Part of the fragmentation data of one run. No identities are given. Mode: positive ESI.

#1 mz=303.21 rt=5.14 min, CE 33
161.06/57, 163.00/87, 175.10/50, 177.21/39, 179.12/45, 181.15/51, 187.21/34, 201.06/37, 203.26/39, 205.23/45
225.28/38, 227.31/148, 229.18/51, 243.32/86, 245.22/125, 257.20/131, 267.23/192, 285.28/1000

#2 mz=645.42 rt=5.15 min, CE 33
381.33/23, 395.35/38, 483.32/1000, 484.35/214

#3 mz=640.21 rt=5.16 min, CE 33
239.14/29, 253.10/82, 341.09/78, 354.95/100, 442.32/74, 443.02/1000, 478.11/38

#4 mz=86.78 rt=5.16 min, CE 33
85.90/146, 86.87/1000

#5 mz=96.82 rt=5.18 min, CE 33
95.85/1000, 96.90/288

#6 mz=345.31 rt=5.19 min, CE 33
219.14/65, 229.70/33, 247.23/120, 261.17/44, 271.16/109, 281.16/73, 288.31/47, 291.26/102, 299.08/76, 301.19/38
303.24/91, 309.17/200, 310.06/39, 312.12/54, 313.37/114, 326.72/521, 327.39/1000, 328.49/206

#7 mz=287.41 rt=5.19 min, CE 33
159.08/52, 161.01/46, 163.25/39, 173.15/44, 175.18/38, 177.15/40, 185.17/38, 187.19/46, 199.04/69, 203.17/41
213.26/110, 227.12/55, 229.28/115, 231.23/43, 241.15/40, 268.41/141, 269.24/1000, 270.29/66

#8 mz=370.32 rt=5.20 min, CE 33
161.11/65, 177.00/22, 179.11/23, 195.10/69, 197.07/429, 285.26/69, 303.06/1000, 321.29/78, 331.45/35, 333.45/39
334.29/31, 337.52/72, 338.22/85, 353.15/24

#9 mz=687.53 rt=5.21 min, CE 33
227.19/21, 381.21/50, 395.38/42, 483.41/1000, 484.38/206

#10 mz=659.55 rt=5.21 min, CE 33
395.41/62, 497.39/1000, 498.42/234, 557.33/21

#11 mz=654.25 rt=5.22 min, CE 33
253.15/115, 354.88/219, 456.53/281, 457.22/1000, 492.38/43

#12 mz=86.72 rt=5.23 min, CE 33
85.92/79, 86.91/1000

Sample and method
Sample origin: Nicotiana tabacum
Method: LC-MS positive ion mode, Thermo LTQ
Material: leaf
Strain: White Burley
Data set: M-CMV infected Nicotiana tabacum
